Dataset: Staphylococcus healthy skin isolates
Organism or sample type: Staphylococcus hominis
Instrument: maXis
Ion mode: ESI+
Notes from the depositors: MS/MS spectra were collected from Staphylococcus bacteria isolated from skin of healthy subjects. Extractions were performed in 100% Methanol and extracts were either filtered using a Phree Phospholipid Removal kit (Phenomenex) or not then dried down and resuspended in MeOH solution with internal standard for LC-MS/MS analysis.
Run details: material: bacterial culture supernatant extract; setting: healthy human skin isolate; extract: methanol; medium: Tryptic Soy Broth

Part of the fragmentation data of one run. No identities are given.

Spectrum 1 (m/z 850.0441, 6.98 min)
{"mzs": [850.0416, 808.9985, 808.0000, 807.8558, 635.9664, 543.9711, 487.2914, 469.9526, 452.9338, 447.1530, 411.9471, 357.9595, 345.9203, 320.9060, 319.9292, 308.1246, 284.1342, 283.0012, 270.1074, 265.9370, 255.9162, 248.9052, 237.9162, 235.1040, 227.9255, 201.1142, 196.0000, 145.1002], "intensities": [68, 23, 100, 14, 11, 15, 24, 12, 11, 10, 15, 11, 12, 11, 11, 16, 14, 11, 11, 11, 15, 14, 12, 15, 17, 12, 13, 15]}

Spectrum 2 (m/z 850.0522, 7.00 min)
{"mzs": [810.0355, 809.8967, 808.9899, 808.9371, 808.6557, 807.9966, 716.3071, 675.9863, 669.5330, 616.0098, 523.9747, 445.0219, 431.2321, 381.2105, 365.1078, 358.9680, 344.9475, 324.7940, 323.1016, 308.9687, 264.0445, 257.9402, 254.9728, 251.9677, 247.9297, 246.9245, 245.9296, 236.9689], "intensities": [8, 7, 13, 13, 8, 100, 7, 20, 7, 9, 10, 11, 7, 8, 9, 9, 10, 8, 18, 11, 8, 11, 8, 9, 8, 9, 9, 7]}

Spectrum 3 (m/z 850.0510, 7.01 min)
{"mzs": [810.0138, 809.0065, 807.9963, 807.8737, 771.4395, 696.0169, 675.9739, 617.3412, 584.8712, 583.9921, 563.9472, 552.0146, 543.9628, 496.2336, 359.0133, 348.9659, 341.9152, 323.1036, 319.9312, 319.8544, 317.9471, 276.9681, 255.9319, 236.9498, 230.9250, 219.1239, 198.8642, 175.9809], "intensities": [6, 21, 100, 9, 8, 6, 24, 9, 6, 6, 6, 5, 7, 7, 6, 8, 8, 6, 11, 6, 6, 6, 6, 11, 6, 5, 8, 5]}

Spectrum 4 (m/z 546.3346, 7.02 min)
{"mzs": [546.3350, 530.2247, 509.2881, 508.2392, 488.2927, 487.3017, 487.2323, 485.2837, 432.2480, 431.2298, 376.1741, 375.1715, 365.2979, 352.2586, 347.2259, 337.0269, 317.1541, 291.2115, 285.1714, 284.0692, 264.0526, 263.0548, 252.1533, 238.1909, 228.1373, 222.8836, 217.1367, 138.9091], "intensities": [16, 15, 40, 11, 57, 100, 16, 13, 13, 48, 16, 55, 16, 16, 16, 11, 14, 17, 16, 16, 14, 32, 12, 13, 15, 13, 11, 18]}

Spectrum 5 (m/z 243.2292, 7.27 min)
{"mzs": [243.2279, 228.0966, 206.2001, 187.1558, 111.1132], "intensities": [100, 13, 12, 18, 9]}

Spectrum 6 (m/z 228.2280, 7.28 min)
{"mzs": [228.2284, 212.7975, 211.1058, 209.2154, 199.1812, 182.1385], "intensities": [100, 4, 8, 7, 7, 7]}

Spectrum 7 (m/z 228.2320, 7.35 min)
{"mzs": [211.1006, 181.0734], "intensities": [100, 100]}

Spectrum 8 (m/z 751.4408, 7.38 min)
{"mzs": [751.4454, 749.4095, 711.9631, 708.0125, 641.0667, 581.5103, 580.5422, 580.5054, 579.5219, 579.4712, 575.9885, 532.3359, 465.9363, 421.2583, 419.2513, 410.8867, 358.8926, 347.1794, 339.1441, 325.0649, 313.2043, 299.2632, 285.2471, 273.1316, 244.1367, 238.9764, 227.1219, 176.0418], "intensities": [100, 11, 22, 12, 10, 38, 46, 31, 20, 20, 12, 11, 14, 11, 16, 12, 14, 17, 20, 11, 14, 18, 15, 13, 16, 12, 16, 11]}

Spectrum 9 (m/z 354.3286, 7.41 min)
{"mzs": [339.3410, 337.3073, 336.3326, 335.2746, 332.3038, 332.2733, 331.3005, 331.2693, 320.2941, 319.3083, 298.1261, 261.2596, 229.1890, 222.0542, 212.1985, 212.1516, 205.1851, 197.1409, 193.1515, 181.1605, 176.0724, 161.1256, 156.1045, 139.1326, 127.1069, 111.1128, 99.0472, 97.0993], "intensities": [25, 20, 49, 23, 48, 21, 100, 21, 25, 78, 39, 23, 26, 21, 28, 29, 32, 17, 26, 32, 47, 28, 23, 27, 22, 20, 30, 28]}

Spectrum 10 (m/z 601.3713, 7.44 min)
{"mzs": [546.3331, 545.3184, 529.3167, 527.3021, 511.1558, 491.2639, 489.2350, 489.1945, 471.2379, 450.1884, 434.1888, 433.1884, 433.1356, 417.1836, 416.0376, 405.4062, 339.2222, 324.1257, 323.1834, 268.1108, 267.1191, 260.1715, 219.1757, 164.1174, 164.0921, 163.1018, 159.0805, 133.9399], "intensities": [16, 43, 14, 53, 9, 12, 32, 13, 22, 9, 17, 41, 10, 10, 9, 9, 13, 13, 100, 9, 65, 13, 10, 11, 13, 17, 10, 11]}

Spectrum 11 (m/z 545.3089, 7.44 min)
{"mzs": [543.2020, 528.2385, 527.3063, 527.2562, 489.1850, 487.3142, 471.2312, 457.2260, 433.1799, 433.1478, 431.2101, 416.1579, 415.1655, 391.1837, 370.3398, 342.1851, 341.1845, 324.1360, 323.1816, 323.1163, 267.1222, 267.1018, 263.0507, 220.0697, 191.0694, 163.1082, 107.0541, 101.0597], "intensities": [18, 17, 28, 18, 22, 19, 29, 21, 43, 20, 20, 20, 22, 19, 46, 22, 23, 23, 100, 22, 78, 38, 28, 21, 24, 32, 24, 34]}

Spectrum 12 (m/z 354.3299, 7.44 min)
{"mzs": [339.2791, 338.3172, 337.2939, 336.3354, 336.2957, 333.2461, 331.3104, 320.2998, 319.3029, 313.2862, 265.2614, 254.2518, 238.2227, 235.1892, 229.2017, 228.1959, 211.1634, 209.1913, 193.1665, 191.1770, 184.1689, 183.1667, 175.1070, 139.1435, 131.0846, 127.0918, 99.1151, 95.0101], "intensities": [54, 64, 68, 41, 36, 34, 100, 77, 57, 66, 34, 36, 56, 43, 39, 74, 34, 39, 45, 72, 49, 38, 49, 47, 33, 67, 47, 59]}

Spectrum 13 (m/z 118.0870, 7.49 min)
{"mzs": [118.0866, 107.5197], "intensities": [100, 11]}

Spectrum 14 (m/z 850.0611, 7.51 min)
{"mzs": [850.0522, 809.0088, 808.0083, 807.9279, 807.7711, 695.9369, 627.9920, 583.9872, 543.9703, 517.0231, 505.1284, 491.2820, 470.2268, 460.1367, 455.3495, 412.9514, 391.9177, 390.9867, 387.9520, 339.9396, 317.9510, 273.1749, 272.1301, 257.9617, 245.9242, 236.9685, 234.9628, 227.9250], "intensities": [41, 23, 100, 11, 18, 11, 10, 12, 17, 15, 12, 10, 11, 10, 10, 9, 9, 14, 12, 12, 11, 9, 9, 10, 15, 15, 9, 12]}

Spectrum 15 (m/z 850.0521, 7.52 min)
{"mzs": [850.0601, 809.0336, 808.8943, 808.0909, 808.0068, 807.9089, 786.2020, 686.4920, 675.9667, 675.5731, 618.0182, 602.2445, 551.4598, 523.9362, 455.3347, 417.3042, 370.9865, 369.3370, 328.0083, 257.9220, 256.9851, 254.9862, 250.9129, 248.9192, 247.9367, 245.9361, 228.9061, 216.9550], "intensities": [73, 16, 15, 12, 100, 13, 11, 16, 21, 13, 15, 12, 10, 10, 10, 10, 17, 13, 10, 11, 10, 13, 13, 13, 13, 14, 15, 18]}

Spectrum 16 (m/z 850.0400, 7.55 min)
{"mzs": [850.0337, 809.0140, 808.9568, 808.0130, 807.8398, 807.6971, 805.5264, 695.9966, 676.0021, 675.9262, 654.9951, 643.1227, 591.9681, 583.1780, 563.9810, 471.9534, 453.9429, 437.1834, 388.9791, 367.2636, 350.9759, 323.1706, 291.2346, 275.9810, 257.9552, 210.0421, 196.9799, 130.0993], "intensities": [35, 20, 17, 100, 17, 7, 9, 9, 13, 7, 8, 7, 10, 6, 12, 9, 8, 9, 7, 7, 10, 8, 7, 8, 11, 8, 7, 13]}

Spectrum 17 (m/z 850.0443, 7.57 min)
{"mzs": [850.0402, 808.9957, 807.9843, 807.9031, 805.5210, 795.5167, 735.3361, 675.9794, 655.9689, 654.7745, 583.9966, 479.9924, 455.3160, 431.9285, 378.9907, 365.2234, 348.9692, 337.9401, 327.9944, 299.9223, 291.9257, 259.1707, 245.9354, 243.9254, 228.9076, 175.9927, 157.1193, 153.9925], "intensities": [60, 15, 100, 24, 10, 17, 14, 57, 11, 14, 13, 12, 13, 10, 13, 11, 13, 10, 13, 11, 11, 15, 11, 10, 13, 11, 17, 15]}

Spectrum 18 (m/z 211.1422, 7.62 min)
{"mzs": [185.1016, 183.1479, 174.1446, 173.1341, 171.1074, 94.0730], "intensities": [32, 63, 48, 100, 60, 39]}

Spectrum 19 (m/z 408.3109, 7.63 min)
{"mzs": [406.3629, 406.2747, 387.0521, 362.2968, 267.1763, 266.1723, 250.1804, 250.1099, 248.7430, 237.1642, 236.1680, 234.1085, 226.0226, 222.1799, 221.1746, 220.1696, 213.8941, 206.1380, 206.1120, 197.1223, 194.0926, 192.1295, 180.0947, 166.0878, 164.0927, 164.0707, 139.0805, 81.0149], "intensities": [19, 16, 13, 19, 25, 76, 98, 11, 16, 21, 100, 13, 22, 34, 27, 28, 21, 19, 19, 14, 24, 13, 30, 27, 17, 17, 11, 19]}

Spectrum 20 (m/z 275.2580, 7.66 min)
{"mzs": [260.1162, 257.2514, 257.2296, 251.1201, 233.1259, 233.0840, 221.1147, 219.8622, 217.1488, 106.0875, 95.0433], "intensities": [17, 19, 21, 15, 100, 19, 28, 15, 22, 20, 26]}

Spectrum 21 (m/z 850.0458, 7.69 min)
{"mzs": [809.9680, 809.0157, 807.9819, 807.8907, 733.4074, 675.9783, 629.0100, 586.8058, 583.9816, 563.9674, 561.9836, 544.9386, 535.2463, 507.3602, 459.7362, 442.0025, 391.9447, 385.2642, 328.9867, 319.9267, 317.9143, 299.9270, 290.9299, 279.8776, 264.9350, 237.9801, 235.0849, 227.9413], "intensities": [10, 31, 100, 9, 9, 16, 13, 10, 12, 9, 9, 9, 10, 12, 9, 11, 9, 16, 18, 19, 9, 16, 16, 14, 14, 17, 18, 18]}

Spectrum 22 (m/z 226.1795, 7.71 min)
{"mzs": [226.1828, 211.1650, 209.1440, 208.1657, 201.9820, 193.1697, 191.1421, 191.0324, 184.9880, 181.1880, 173.1316, 173.0741, 172.8940, 169.0995, 163.1510, 161.1290, 154.0936, 129.0834, 128.1128, 124.1005, 121.0668, 119.0841, 115.0813, 113.0829, 107.0847, 97.1033, 95.0885, 91.0476], "intensities": [100, 15, 27, 27, 13, 11, 18, 11, 9, 10, 47, 9, 12, 10, 10, 9, 14, 9, 13, 9, 12, 9, 10, 11, 10, 13, 17, 9]}

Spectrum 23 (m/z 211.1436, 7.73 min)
{"mzs": [211.1402, 183.1466, 182.0503, 181.0369, 154.0679, 150.0623, 139.1276, 98.0589], "intensities": [100, 8, 6, 6, 8, 5, 9, 7]}

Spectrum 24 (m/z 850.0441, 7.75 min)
{"mzs": [850.0565, 809.0048, 808.9531, 808.0003, 806.8817, 757.1876, 721.3920, 697.9558, 676.9858, 675.9822, 675.9195, 563.9983, 563.9733, 500.8760, 491.1985, 449.9662, 431.9385, 411.9412, 381.3079, 353.2745, 328.9714, 319.9143, 307.9095, 300.9200, 255.9394, 228.8939, 227.9263, 225.0952], "intensities": [40, 14, 8, 100, 7, 7, 7, 7, 8, 8, 11, 7, 7, 9, 7, 11, 16, 7, 7, 9, 12, 8, 7, 7, 7, 11, 17, 10]}

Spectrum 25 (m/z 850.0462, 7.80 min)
{"mzs": [850.0497, 847.3121, 828.1083, 809.9818, 809.8694, 808.9972, 808.0039, 807.8713, 784.0158, 767.9788, 678.0039, 675.9194, 635.9776, 563.9854, 551.5501, 541.9481, 524.8987, 471.9431, 456.3599, 370.1479, 339.9542, 300.9039, 299.9255, 298.9068, 276.9623, 245.9438, 234.9586, 205.1312], "intensities": [51, 5, 5, 8, 5, 16, 100, 10, 8, 7, 6, 9, 7, 7, 7, 8, 7, 7, 6, 7, 7, 6, 5, 7, 7, 8, 5, 11]}

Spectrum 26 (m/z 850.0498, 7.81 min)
{"mzs": [810.0105, 809.9130, 809.0117, 808.0090, 695.9545, 676.9439, 675.9785, 655.9700, 584.9594, 563.9672, 499.2000, 494.9568, 452.9561, 451.9565, 431.1968, 403.9270, 389.1910, 381.3029, 348.9847, 347.9483, 328.9582, 319.8135, 299.9821, 299.9311, 277.9708, 254.9620, 245.9465, 216.9408], "intensities": [9, 11, 23, 100, 10, 8, 29, 24, 8, 11, 8, 12, 11, 10, 14, 10, 11, 19, 9, 13, 8, 10, 9, 8, 11, 8, 17, 9]}

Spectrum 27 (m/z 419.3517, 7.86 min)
{"mzs": [381.2810, 360.3160, 359.3170, 342.3138, 342.2756, 342.2547, 341.2985, 341.1824, 303.2595, 285.2871, 268.2664, 267.2639, 267.2054, 230.1179, 214.1716, 211.1404, 193.1861, 167.1741, 144.0571, 141.1600, 123.1126, 97.1042], "intensities": [6, 32, 47, 15, 10, 15, 100, 6, 7, 15, 18, 56, 8, 8, 6, 13, 17, 6, 7, 9, 7, 8]}

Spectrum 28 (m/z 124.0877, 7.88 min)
{"mzs": [124.0871, 123.0903], "intensities": [100, 24]}

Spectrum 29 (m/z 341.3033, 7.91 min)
{"mzs": [291.3102, 283.1198, 193.1911], "intensities": [58, 94, 100]}

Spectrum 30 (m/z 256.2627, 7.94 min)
{"mzs": [256.2591, 196.1032, 166.9645, 100.1139], "intensities": [100, 16, 12, 14]}

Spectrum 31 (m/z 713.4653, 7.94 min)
{"mzs": [602.3468, 601.3407, 584.3291, 583.3354, 546.2552, 545.2729, 528.2726, 527.2851, 490.2109, 489.2075, 471.2386, 471.1960, 471.1502, 435.2705, 416.1716, 415.1750, 381.3084, 380.2137, 379.2134, 379.1366, 353.2648, 324.1482, 323.1488, 260.1340, 259.1682, 217.1062, 203.1102, 163.1115], "intensities": [18, 34, 6, 21, 11, 55, 11, 23, 7, 13, 12, 10, 8, 6, 7, 9, 9, 38, 100, 7, 9, 17, 89, 8, 40, 9, 9, 33]}

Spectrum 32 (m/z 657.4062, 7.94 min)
{"mzs": [601.3270, 583.3278, 573.4012, 546.2744, 545.2963, 545.2661, 528.2615, 527.3074, 527.2563, 527.1151, 490.2071, 489.2036, 471.2335, 415.1752, 380.2038, 379.2139, 366.1579, 324.1504, 323.1480, 309.1437, 297.1634, 267.1079, 259.1641, 259.0845, 217.1096, 163.1101, 149.0521, 133.1080], "intensities": [7, 18, 10, 21, 20, 15, 17, 17, 8, 8, 20, 35, 17, 17, 12, 54, 8, 16, 100, 10, 10, 11, 22, 7, 7, 24, 7, 8]}

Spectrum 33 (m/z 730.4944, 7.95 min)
{"mzs": [686.2755, 602.3345, 601.3410, 601.3120, 601.2270, 585.3018, 546.2804, 545.2655, 528.2824, 527.2528, 490.2250, 489.2206, 472.2441, 472.1830, 471.2003, 415.1877, 382.2878, 381.2933, 379.2034, 371.1858, 323.1527, 312.8966, 292.7986, 259.1707, 219.1781, 219.1472, 213.0559, 194.9893], "intensities": [12, 22, 37, 25, 13, 11, 12, 19, 14, 14, 17, 11, 14, 26, 32, 26, 11, 16, 36, 12, 100, 17, 12, 23, 19, 11, 16, 13]}

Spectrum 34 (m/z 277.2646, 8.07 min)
{"mzs": [277.2631, 234.1371, 148.0927, 80.9514], "intensities": [100, 10, 5, 14]}

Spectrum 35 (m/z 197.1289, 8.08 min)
{"mzs": [169.1355, 91.0522], "intensities": [100, 57]}

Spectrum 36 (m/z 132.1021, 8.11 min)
{"mzs": [132.0988, 87.1003, 86.0970], "intensities": [100, 12, 17]}

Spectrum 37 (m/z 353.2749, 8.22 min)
{"mzs": [353.2704, 351.2698, 349.3084, 337.2831, 331.3036, 331.2700, 319.2219, 314.1839, 265.1021, 258.3189, 222.0597, 221.9991, 221.9642, 211.0103, 127.1082], "intensities": [100, 8, 3, 5, 4, 4, 3, 2, 5, 1, 6, 6, 4, 6, 4]}

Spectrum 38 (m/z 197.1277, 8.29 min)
{"mzs": [197.1254, 91.0542], "intensities": [100, 15]}

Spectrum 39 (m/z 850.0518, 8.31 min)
{"mzs": [850.0397, 809.0121, 808.9075, 808.0137, 807.8209, 792.4307, 791.4707, 765.9645, 675.9792, 583.9729, 563.9717, 551.5139, 494.8828, 491.9961, 457.2268, 431.9666, 411.9606, 387.1264, 320.9340, 310.1733, 277.9318, 267.1177, 266.8833, 259.1534, 258.9604, 246.9278, 236.9652, 212.9156], "intensities": [19, 14, 6, 100, 5, 5, 8, 6, 6, 6, 7, 5, 5, 6, 6, 10, 6, 7, 6, 5, 7, 5, 6, 8, 7, 6, 9, 5]}

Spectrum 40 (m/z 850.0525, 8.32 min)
{"mzs": [850.0502, 808.9908, 807.9941, 807.8724, 696.9889, 695.9269, 675.9879, 563.9915, 551.4857, 543.3615, 493.4063, 465.8914, 451.9626, 429.9453, 392.4645, 388.9970, 360.9253, 356.9811, 319.9400, 299.9250, 283.2681, 256.9559, 243.9415, 238.9787, 206.0364, 190.8968, 185.0842, 165.9356], "intensities": [37, 9, 100, 7, 7, 8, 27, 9, 9, 7, 7, 9, 13, 10, 11, 14, 10, 10, 9, 7, 8, 11, 8, 8, 7, 11, 13, 9]}

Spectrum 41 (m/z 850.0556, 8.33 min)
{"mzs": [850.0540, 810.0115, 809.0056, 808.9417, 808.8970, 808.0796, 808.0023, 807.9193, 807.8085, 675.9653, 594.5529, 563.9626, 543.8650, 521.4467, 456.2029, 449.9596, 403.9358, 359.9432, 353.2654, 348.8013, 319.9260, 299.9380, 281.1350, 198.9771, 171.1019, 154.9609, 146.1106, 80.9498], "intensities": [60, 10, 33, 8, 7, 7, 100, 21, 6, 26, 6, 15, 6, 6, 7, 8, 6, 7, 8, 6, 8, 6, 8, 7, 7, 7, 7, 6]}

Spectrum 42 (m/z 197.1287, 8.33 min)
{"mzs": [197.1298, 169.1415], "intensities": [100, 6]}

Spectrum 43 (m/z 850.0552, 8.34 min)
{"mzs": [850.0562, 829.0270, 809.0054, 808.9683, 808.0021, 807.8802, 695.9853, 636.0150, 593.5518, 592.0350, 543.9498, 537.4852, 487.9379, 485.3888, 471.9502, 451.9672, 439.8768, 367.9406, 359.7450, 358.9481, 328.9522, 245.8787, 238.9680, 236.9626, 228.9126, 222.1586, 219.1656, 175.9806], "intensities": [25, 8, 24, 15, 100, 11, 15, 9, 9, 9, 12, 8, 10, 13, 9, 10, 7, 8, 7, 10, 7, 8, 12, 8, 7, 9, 9, 9]}

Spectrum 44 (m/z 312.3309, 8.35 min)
{"mzs": [310.3432, 310.3174, 310.2863, 294.1035, 289.2874, 265.1058, 237.1094, 204.9991, 198.9220, 110.1061, 109.1038, 109.0622], "intensities": [15, 35, 57, 62, 55, 70, 41, 53, 68, 100, 95, 84]}

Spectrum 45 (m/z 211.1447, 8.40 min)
{"mzs": [211.1431, 185.1617, 183.1093, 80.9769], "intensities": [100, 11, 13, 4]}

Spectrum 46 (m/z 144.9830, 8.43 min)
{"mzs": [144.9806, 122.2104, 121.9669], "intensities": [100, 11, 70]}

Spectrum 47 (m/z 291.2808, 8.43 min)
{"mzs": [291.2845, 249.2339, 233.1252, 123.0915], "intensities": [100, 7, 17, 11]}

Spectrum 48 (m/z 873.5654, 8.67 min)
{"mzs": [870.5946, 765.3683, 709.3138, 659.3741, 659.3192, 653.2546, 646.3549, 631.2846, 618.3201, 617.3104, 543.2637, 528.4316, 487.1854, 475.2866, 471.2328, 457.2585, 415.1855, 405.3640, 405.1386, 403.0970, 377.1809, 365.1022, 363.0736, 321.1312, 285.2277, 277.9216, 272.2418, 271.2273], "intensities": [12, 14, 26, 18, 21, 16, 13, 13, 13, 100, 22, 11, 21, 13, 12, 10, 20, 11, 32, 11, 11, 19, 12, 14, 11, 12, 15, 14]}

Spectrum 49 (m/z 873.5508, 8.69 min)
{"mzs": [873.5531, 859.7012, 786.5293, 661.3546, 660.3732, 659.3644, 618.3015, 618.2805, 617.3218, 617.2919, 555.3863, 544.3161, 510.3559, 509.4501, 469.1679, 405.1387, 405.0744, 377.1844, 347.0978, 313.2271, 313.2068, 313.0144, 273.2249, 272.2278, 271.2151, 267.1142, 237.1105, 107.0486], "intensities": [100, 3, 2, 2, 7, 12, 4, 4, 9, 8, 2, 2, 3, 2, 3, 12, 2, 2, 5, 2, 2, 3, 4, 3, 3, 3, 2, 2]}

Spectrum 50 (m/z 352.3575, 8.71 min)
{"mzs": [352.3587, 350.3445, 336.3158, 335.3372, 331.2733, 317.3217, 313.3122, 313.2754, 298.3094, 284.2933, 279.2696, 255.2506, 254.2562, 240.2159, 237.2144, 212.2026, 192.1883, 191.1730, 182.0826, 177.1645, 149.1272, 139.1130, 137.9192, 131.0339, 113.1042, 100.0737, 97.0900], "intensities": [100, 5, 7, 8, 6, 7, 8, 6, 4, 5, 3, 5, 5, 8, 3, 5, 4, 6, 4, 6, 6, 6, 2, 5, 6, 5, 4]}

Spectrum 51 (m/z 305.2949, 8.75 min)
{"mzs": [305.2963, 303.2995, 292.2882], "intensities": [100, 9, 5]}
